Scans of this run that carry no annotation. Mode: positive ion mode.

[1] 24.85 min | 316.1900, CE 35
Large (over 40%): 203.0499,210.9860,298.2081
Medium (10 to 40%): 183.0683
Small (up to 10%): 185.1368,199.1348,215.1737,226.9631,229.1860,270.1037,272.3110,299.2765,307.3510

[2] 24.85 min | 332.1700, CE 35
Large (over 40%): 243.0658
Medium (10 to 40%): 213.1131,215.1741,242.1888,314.3041
Small (up to 10%): 185.0804,200.1006,227.0616,244.0968,271.2689,305.3815,308.1932,313.1312,316.7328,320.3530,323.3133,324.3301,326.2059

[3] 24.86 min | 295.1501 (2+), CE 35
Large (over 40%): 286.0751,458.2958
Medium (10 to 40%): 263.1448,272.1559,277.1834
Small (up to 10%): 86.0119,131.9989,254.2537,268.1000,304.2006,336.8160,343.1855,440.3035,457.6896

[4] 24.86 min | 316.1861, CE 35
Large (over 40%): 203.0539,210.9955,298.1452
Medium (10 to 40%): 183.0375
Small (up to 10%): 171.0394,175.1671,185.0929,199.0072,215.1138,223.0865,229.1613,272.1458,299.1926,304.1133,307.0408,307.7725

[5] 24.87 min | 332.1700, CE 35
Large (over 40%): 215.1040,243.0599
Medium (10 to 40%): 213.2200,242.0389,314.2403,326.2904
Small (up to 10%): 147.8101,185.0445,197.0379,227.0193,244.0895,256.0978,305.2993,311.8704,313.2811,316.8112,322.9812,323.9736

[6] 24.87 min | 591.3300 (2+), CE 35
Large (over 40%): 459.3049,485.5266
Medium (10 to 40%): 458.3688,460.3582,477.3165,573.3522
Small (up to 10%): 316.3409,361.3554,362.3315,387.3962,441.2257,442.3130,476.2857,478.3447,555.3109,572.4119,574.3486,969.6216

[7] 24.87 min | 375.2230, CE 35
Large (over 40%): 212.9981,357.1795
Medium (10 to 40%): 185.1160,243.9112,270.1448
Small (up to 10%): 150.0366,214.9786,226.0520,260.2560,262.1328,276.1319,286.0988,311.2775,329.0160,339.1188,340.1232,353.6861,358.1462

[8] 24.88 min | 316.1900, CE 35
Large (over 40%): 203.0765,211.0276,298.1506
Medium (10 to 40%): 183.0912
Small (up to 10%): 125.9157,171.1672,185.0892,199.1205,215.1623,227.1841,229.1418,243.2530,272.0016,299.1790,307.3297

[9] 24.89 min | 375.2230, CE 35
Large (over 40%): 213.0466,357.1806
Medium (10 to 40%): 185.0454,358.2278
Small (up to 10%): 145.0506,149.9193,163.0913,226.2107,244.1709,260.1945,262.2722,270.2415,286.1670,300.2391,329.3001,339.1554,340.1028,366.0167

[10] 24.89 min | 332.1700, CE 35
Large (over 40%): 243.0945
Medium (10 to 40%): 215.1123,242.1301,314.2399,326.3344
Small (up to 10%): 197.1527,213.0004,216.1335,226.1819,227.1085,244.2011,258.2464,270.8026,305.0983,308.2509,313.3831,316.8905,323.8970

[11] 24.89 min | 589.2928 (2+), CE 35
Large (over 40%): 459.3073,485.5227
Medium (10 to 40%): 458.3748,460.3016,476.3303,477.2952,573.3679
Small (up to 10%): 361.3531,362.2889,441.2683,442.2452,443.1784,478.3950,555.3810,572.4062,574.3550,795.5002,969.6693

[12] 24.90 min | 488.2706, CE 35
Large (over 40%): 452.2536,470.1920
Medium (10 to 40%): 223.1317,260.2162,276.2147,341.3206,342.2629,351.1426,369.2076,375.3445,471.4111
Small (up to 10%): 242.2347,248.1628,258.1457,340.1942,371.3257,374.2789,453.3132

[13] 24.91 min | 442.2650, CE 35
Large (over 40%): 244.0978
Small (up to 10%): 147.0730,227.0110,230.0726,276.0080,277.1084,305.8834,409.9403,423.4741,424.2506,425.1942

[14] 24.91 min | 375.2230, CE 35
Large (over 40%): 213.0930,357.1719
Medium (10 to 40%): 185.0863,270.1002,358.1854
Small (up to 10%): 145.0686,147.0060,198.1019,225.9884,243.9637,260.1671,262.2409,276.0631,286.1414,339.4054,340.0984,366.3726,367.2078

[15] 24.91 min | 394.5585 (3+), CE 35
Large (over 40%): 485.3821
Medium (10 to 40%): 323.9911
Small (up to 10%): 185.0288,213.0586,376.2892,377.2035,379.4840,384.9979,385.8449,436.9120

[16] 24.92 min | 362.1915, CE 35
Large (over 40%): 243.1218,344.1765
Medium (10 to 40%): 297.1702,325.0058,326.1258,343.1649
Small (up to 10%): 129.0726,215.0366,229.2299,230.0043,231.1131,265.1417,286.3102,298.1672,315.2424,345.2352,350.0164,353.4028

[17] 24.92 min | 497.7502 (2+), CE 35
Large (over 40%): 376.9401
Medium (10 to 40%): 367.9098,489.0131,752.4749
Small (up to 10%): 215.1280,243.0569,377.8263,424.4485,479.6104,480.3545,540.3704,541.3714,712.4999,734.6061,753.5048

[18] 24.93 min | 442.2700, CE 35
Large (over 40%): 244.1162
Small (up to 10%): 147.0692,227.1684,230.1523,255.2686,276.0747,277.0873,305.8556,327.2491,423.7119,424.4693,425.3162,433.4355

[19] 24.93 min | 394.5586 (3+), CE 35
Large (over 40%): 485.3736
Medium (10 to 40%): 213.0324,323.8569
Small (up to 10%): 184.9829,308.7635,309.7900,372.5402,376.3343,377.3395,385.0548,385.8995,454.0311,468.8094,469.6522,474.8658,497.7521,500.7711,616.4586

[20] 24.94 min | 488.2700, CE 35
Large (over 40%): 223.1312,470.2030
Medium (10 to 40%): 242.1425,260.2242,341.2361,342.2317,351.1587,369.2576,371.3181,375.3253,452.2384,453.3363,471.3984
Small (up to 10%): 248.0317,276.1499,288.3151,357.4258,479.1270

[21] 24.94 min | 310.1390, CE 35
Large (over 40%): 292.1392
Medium (10 to 40%): 204.9567
Small (up to 10%): 181.9831,184.9739,235.0520,263.0695,265.0648,266.8102,293.1228

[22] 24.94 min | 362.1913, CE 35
Large (over 40%): 243.0569,344.2239
Medium (10 to 40%): 297.1690,298.1955,325.1325,326.1365,343.1568,353.2743
Small (up to 10%): 215.0702,228.9669,229.9792,231.1330,265.2932,330.7543,345.1158,350.2336,353.9236,355.7785

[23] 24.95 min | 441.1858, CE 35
Large (over 40%): 276.1346
Medium (10 to 40%): 422.2909,423.3030,431.4369
Small (up to 10%): 185.9626,239.1681,244.1264,267.1707,284.1737,341.2258,343.3058,369.3531,376.2796,380.2763,397.3987,405.2531,424.3901,429.0579

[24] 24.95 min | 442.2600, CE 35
Large (over 40%): 244.1897
Small (up to 10%): 146.9047,227.0598,230.0683,276.1281,277.1552,305.8607,423.4392,424.3035,425.2997,432.9434

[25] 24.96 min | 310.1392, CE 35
Large (over 40%): 292.1432
Medium (10 to 40%): 205.0631
Small (up to 10%): 182.0070,235.0270,263.1151,266.7258,293.1949,301.3692

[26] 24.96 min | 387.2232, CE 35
Large (over 40%): 217.1537
Medium (10 to 40%): 369.1623,378.0234
Small (up to 10%): 187.1462,200.8610,215.1656,231.1422,271.0544,274.3222,322.6871,342.2146,343.2937,344.4123,345.2421,370.1374,372.3318,378.8045,380.8668

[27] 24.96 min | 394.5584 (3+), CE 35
Large (over 40%): 485.4384
Medium (10 to 40%): 323.9643
Small (up to 10%): 185.1253,212.9783,285.7002,308.8831,324.9554,376.2446,377.2560,385.3758,388.1917,468.6999,469.4266,472.3956,616.4587,673.8521

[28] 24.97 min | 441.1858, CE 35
Large (over 40%): 276.0683,422.2558,423.3626,432.2458
Medium (10 to 40%): 244.2254,341.3126,369.2320,380.4146,405.2026,409.2404
Small (up to 10%): 260.7109,266.2786,325.2977,345.8095,391.1835,424.4585,427.0266,429.5219

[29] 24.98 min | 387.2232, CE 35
Large (over 40%): 217.1635
Medium (10 to 40%): 369.2621,378.0338
Small (up to 10%): 199.1115,211.2498,214.1153,252.2103,271.2958,273.1446,274.2672,323.3345,331.2202,343.3882,344.4137,353.2610,362.7480,375.0686,378.8849

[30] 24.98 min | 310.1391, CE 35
Large (over 40%): 292.1342
Medium (10 to 40%): 205.0649
Small (up to 10%): 182.0831,235.1606,265.2442,293.1866

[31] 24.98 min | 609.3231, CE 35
Large (over 40%): 381.3184,591.2994
Medium (10 to 40%): 350.2237,374.9894,392.2397,417.2555,463.2683,592.3323,599.7322,600.5904
Small (up to 10%): 250.9763,347.2430,364.1605,435.2365,445.3765,481.2256,496.4755,573.5078

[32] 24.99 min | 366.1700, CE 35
Large (over 40%): 251.0779,261.0520,348.1938
Medium (10 to 40%): 203.0663,233.0353,279.1987
Small (up to 10%): 136.0417,184.9076,218.9354,223.1946,235.1609,278.1134,306.2227,330.2549,346.2830,349.2048

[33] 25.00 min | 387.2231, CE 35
Large (over 40%): 217.1208
Medium (10 to 40%): 369.2251
Small (up to 10%): 199.1723,322.7873,377.9295

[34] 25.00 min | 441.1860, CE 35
Large (over 40%): 276.1234
Medium (10 to 40%): 423.2939
Small (up to 10%): 137.9945,185.9811,244.9051,305.9803,310.2753,322.2650,324.9816,341.2905,369.2181,377.2438,403.8248,417.4982,424.3315,428.9273,431.4195,432.4035

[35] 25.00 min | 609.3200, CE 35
Large (over 40%): 381.2462,591.2405
Medium (10 to 40%): 350.1964,375.0729,392.2429,463.2663,496.4171,592.4964,599.7955
Small (up to 10%): 218.1192,251.0514,364.3333,417.2703,435.3062,445.1212,481.3933,572.4963,600.4646

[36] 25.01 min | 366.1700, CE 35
Large (over 40%): 251.1439,261.0508,348.2216
Medium (10 to 40%): 203.1495,233.0587,356.6803
Small (up to 10%): 185.1377,217.1785,223.2260,243.2889,277.1650,279.2383,292.8717,303.0230,340.1649,345.9797,349.2305,359.8419

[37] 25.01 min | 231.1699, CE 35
Large (over 40%): 86.0090,213.0935
Medium (10 to 40%): 185.0795
Small (up to 10%): 68.9785,117.9582,119.9397,128.9901,208.0292,219.1282,220.2176,222.7675

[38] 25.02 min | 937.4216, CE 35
Large (over 40%): 919.4133
Medium (10 to 40%): 546.3284,661.4677
Small (up to 10%): 313.2523,331.2697,461.1865,570.8016,571.4258,589.1285,800.3743,808.4708,818.4783,857.5987,875.5173,900.8969,901.5273,902.5663,920.4495

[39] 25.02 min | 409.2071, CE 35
Large (over 40%): 277.0689
Medium (10 to 40%): 226.1107,244.2728,249.1594,391.3891,399.7142
Small (up to 10%): 259.2595,262.0073,286.1762,294.2693,298.7443,309.7220,335.7188,381.8934,392.3410,393.7945,400.4380,401.7131

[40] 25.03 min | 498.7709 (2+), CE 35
Large (over 40%): 377.0005,712.4739
Medium (10 to 40%): 285.0438,713.4847
Small (up to 10%): 156.0486,257.2086,356.7277,368.0072,377.9709,480.2314,481.5394,489.1406,489.8336,490.4394,752.5069,753.4737,754.6313,813.5300

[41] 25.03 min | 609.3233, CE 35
Large (over 40%): 381.2442,591.3926
Medium (10 to 40%): 350.0236,375.1118,392.0310,463.0839,496.4572,590.5548,592.4745,599.7100,600.4888
Small (up to 10%): 364.2574,374.3406,417.2864,435.1954,445.1222,481.2983,573.3372

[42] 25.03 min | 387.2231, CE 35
Large (over 40%): 217.0454,218.1814
Medium (10 to 40%): 370.0895,379.1161
Small (up to 10%): 174.9907,199.1637,200.1263,203.1151,241.9964,295.1030,313.0970,330.9569,331.6824,345.2909,356.2239,360.8509,371.1018,379.8003

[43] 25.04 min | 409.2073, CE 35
Large (over 40%): 277.0631
Medium (10 to 40%): 249.1666
Small (up to 10%): 133.0258,226.1512,234.0249,244.0872,262.0335,296.2194,343.3856,391.1349,392.2720,396.3000,397.9613,398.9192,399.9954,400.9049,401.7621

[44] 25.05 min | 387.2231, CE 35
Large (over 40%): 217.0477,218.1572
Medium (10 to 40%): 370.2728,378.6620,379.3529
Small (up to 10%): 242.1986,255.2610,270.0450,274.1718,288.2469,313.3562,324.2465,338.3627,342.4173,344.9438,356.3293,369.3888,371.2934

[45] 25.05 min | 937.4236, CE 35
Large (over 40%): 919.4172
Medium (10 to 40%): 546.3885,661.4572
Small (up to 10%): 313.2922,331.2401,461.3229,479.1469,571.3777,589.3276,607.3051,783.3981,800.5317,808.4241,857.4630,875.4768,901.5365,902.5294,920.5327

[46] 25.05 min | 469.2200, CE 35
Large (over 40%): 451.3336
Medium (10 to 40%): 270.1671,331.1504,459.3250,460.3109
Small (up to 10%): 248.9428,259.1085,271.2718,277.1880,322.2972,354.2025,433.2746,442.3828,443.1956,452.4213,461.3070

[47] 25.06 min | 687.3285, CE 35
Large (over 40%): 669.4319
Medium (10 to 40%): 339.1890,442.3445,454.2403,459.2298,466.2992,477.3352,511.2710,550.1297,568.2775,625.4547,651.2579,668.7770,670.5153
Small (up to 10%): 494.2220,551.3125,642.4510,652.3925

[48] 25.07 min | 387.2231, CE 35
Large (over 40%): 217.0544,218.1546
Medium (10 to 40%): 370.1823
Small (up to 10%): 199.1348,242.2458,256.8898,270.1284,274.0800,313.1594,338.3039,344.9075,352.1696,356.2976,369.1837,371.1941,379.1735,379.7953,380.4279

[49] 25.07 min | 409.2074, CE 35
Large (over 40%): 277.0305
Medium (10 to 40%): 249.1644
Small (up to 10%): 226.0603,262.1720,296.1183,335.6573,391.1333,392.1578,401.6937

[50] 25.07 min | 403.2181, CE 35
Large (over 40%): 243.1053,314.1714
Medium (10 to 40%): 215.1426,385.2557
Small (up to 10%): 160.9746,185.0511,201.1319,213.1002,219.1460,272.1307,286.1196,288.2062,290.1928,303.1603,356.9926,367.1613,386.3626,394.3742

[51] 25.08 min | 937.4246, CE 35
Large (over 40%): 919.4432
Medium (10 to 40%): 546.3495
Small (up to 10%): 313.2962,331.2150,460.7483,528.2090,589.2911,644.2798,661.4305,783.5296,808.4043,818.2551,857.5788,875.4052,884.4901,901.4265,902.5005,920.4443

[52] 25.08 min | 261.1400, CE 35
Large (over 40%): 243.0843
Small (up to 10%): 148.1149,163.0127,171.0240,172.0070,215.1163,216.2637,228.8940,244.0490,246.1801,249.1294,249.7829,251.8885,252.7707,254.9902

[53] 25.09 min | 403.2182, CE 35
Large (over 40%): 243.0239,314.1066
Medium (10 to 40%): 215.1776,290.1438,385.1822,386.3116
Small (up to 10%): 161.0319,185.0628,199.2164,213.1028,272.1781,288.3004,303.1310,304.1021,367.4121,368.2896,393.7806,394.8037

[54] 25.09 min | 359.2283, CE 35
Large (over 40%): 147.0429,199.0350,270.1278
Medium (10 to 40%): 129.9868,160.9857,171.0246,245.1480,341.0810,349.9187
Small (up to 10%): 211.1637,212.2254,213.1316,227.1920,246.1970,260.0977,342.2317,347.1214,351.3045

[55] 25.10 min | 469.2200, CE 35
Large (over 40%): 451.4002
Medium (10 to 40%): 270.2148,459.3251,460.3421
Small (up to 10%): 249.0984,259.0637,271.2282,322.1137,331.1615,354.1171,433.3847,442.4825,443.2607,452.3496,461.2721

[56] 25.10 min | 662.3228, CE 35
Large (over 40%): 644.4795
Medium (10 to 40%): 387.1932,434.3069,515.4091,526.3647,542.1039,546.4251,624.9008,626.4107,643.2907,645.4714,652.8802
Small (up to 10%): 446.3628,516.3427,530.3045,547.3397,630.1232,653.5214

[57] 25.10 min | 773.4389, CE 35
Large (over 40%): 572.5297,755.4613,756.4235
Medium (10 to 40%): 359.2067,426.1952,444.2997,545.5179,618.2839,642.4575,660.5554,729.8088,737.4359
Small (up to 10%): 313.2097,416.3163,624.3033,627.6028,676.6901,739.5005

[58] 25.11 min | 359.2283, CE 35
Large (over 40%): 147.0273,199.0697,270.1583
Medium (10 to 40%): 130.0002,160.9780,171.0840,245.2144,341.1912,350.4121
Small (up to 10%): 210.9865,213.1851,227.0353,260.2117,340.2711,342.1061,346.6994,349.4090,352.9835

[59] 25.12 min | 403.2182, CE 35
Large (over 40%): 243.0925,314.2585
Medium (10 to 40%): 215.1342,385.2002
Small (up to 10%): 160.9441,185.1072,201.2119,213.0531,219.0157,272.1060,286.3297,288.2241,290.1418,367.0735,368.2253,384.3081,386.3183,393.7959

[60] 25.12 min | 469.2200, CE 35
Large (over 40%): 451.3818
Medium (10 to 40%): 270.1757,459.3841,460.2821
Small (up to 10%): 231.0170,258.9880,271.2478,276.9624,322.2272,331.2326,354.1262,359.6914,374.1882,433.3589,442.3738,443.3190,452.3419,461.1812

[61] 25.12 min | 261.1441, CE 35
Large (over 40%): 243.1723
Medium (10 to 40%): 148.0493,244.2714
Small (up to 10%): 85.9890,129.0257,165.9452,171.1045,172.2240,181.1995,200.0574,201.0906,205.1442,215.2667,216.1766,228.7606,232.9751,245.9179,254.8297

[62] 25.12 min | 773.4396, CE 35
Large (over 40%): 755.4777,756.5010
Medium (10 to 40%): 360.0914,387.3365,426.1437,444.2436,447.2902,557.4133,572.3683,624.5456,642.4954,720.3752,729.5212,737.4090,754.4388
Small (up to 10%): 669.2498,711.8904,746.3112

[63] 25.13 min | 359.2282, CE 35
Large (over 40%): 146.9715,199.0230,270.0776
Medium (10 to 40%): 129.9615,161.0745,171.0635,340.9689
Small (up to 10%): 183.1499,211.1480,213.0764,227.0589,245.0304,260.0291,313.2358,315.0068,335.3602,342.1856,350.3165

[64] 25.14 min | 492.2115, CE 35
Large (over 40%): 327.9734,346.1156,393.1813,474.2961
Medium (10 to 40%): 146.9947,270.1239,278.1379,299.9559,318.1726,345.2525,375.0995,429.2823,456.2886,457.1621,473.5116,475.3184,482.7007,483.4548

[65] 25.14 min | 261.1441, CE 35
Large (over 40%): 243.0477
Medium (10 to 40%): 147.9409,251.9099
Small (up to 10%): 136.0154,158.0119,170.9387,172.0652,190.9632,205.0793,206.0643,213.1139,215.0036,229.2321,233.2338,244.2029,245.1044,249.9477,252.8265

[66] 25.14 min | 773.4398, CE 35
Large (over 40%): 755.4268,756.5130
Medium (10 to 40%): 312.1345,313.1015,426.2742,444.2084,572.4901,624.5036,627.2714,642.1704,738.5766
Small (up to 10%): 514.2602,530.9785,541.4214,625.3771,654.3619,659.3245,739.5043

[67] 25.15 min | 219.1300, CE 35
Large (over 40%): 173.0083,200.9931
Medium (10 to 40%): 132.0796
Small (up to 10%): 156.0713

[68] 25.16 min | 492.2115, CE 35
Large (over 40%): 328.0686,346.1027,393.1209,474.2690
Medium (10 to 40%): 146.9559,270.0665,278.1067,299.9635,318.0576,329.1036,345.1404,375.3013,429.2670,456.3183,457.2545,473.4860,475.3572,482.5885

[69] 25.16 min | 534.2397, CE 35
Large (over 40%): 415.1871,516.1957
Medium (10 to 40%): 346.2361,364.1799,387.2791,397.1379
Small (up to 10%): 217.0597,244.9755,298.1958,302.1301,315.2520,328.2449,369.1378,444.3156,445.4329,498.3749,499.3366,524.7793

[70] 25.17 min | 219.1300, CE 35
Large (over 40%): 173.0929,200.9666
Medium (10 to 40%): 131.9920
Small (up to 10%): 156.1603

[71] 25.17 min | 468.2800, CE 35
Large (over 40%): 270.1774,450.2496
Small (up to 10%): 173.1673,349.2983,355.2855,361.2078,367.3130,368.4238,394.4373,403.9086,432.4278,433.2481,444.3326,447.1111,451.2929,455.8061,456.5089,459.4120

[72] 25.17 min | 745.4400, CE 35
Large (over 40%): 632.2874,727.4984
Medium (10 to 40%): 351.4111,409.9843,499.1493,501.4430,554.3487,582.2999,595.2491,606.7717,614.5266,615.3939,616.4330,687.7668,709.5428,712.5356,728.4899,729.4012

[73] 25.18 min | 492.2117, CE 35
Large (over 40%): 346.1935,474.2777
Medium (10 to 40%): 147.0282,270.2339,278.1611,300.0356,318.1083,328.0809,345.2278,375.2327,393.2436,456.2323,457.2211,475.2524,483.2477
Small (up to 10%): 329.0060,356.8263,429.2759

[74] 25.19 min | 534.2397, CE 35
Large (over 40%): 415.1556,516.2968
Medium (10 to 40%): 298.1679,346.2384,364.2098,387.2396,397.1642,515.5911
Small (up to 10%): 216.9955,244.9266,302.1956,315.2534,328.1525,369.2147,444.4085,445.3066,498.2723,525.5490

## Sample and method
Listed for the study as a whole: food metagenome, blank sample
Acquired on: LTQ-FT (Thermo Fisher Scientific)
Sample: food: Natto; organism: food metagenome
Dataset: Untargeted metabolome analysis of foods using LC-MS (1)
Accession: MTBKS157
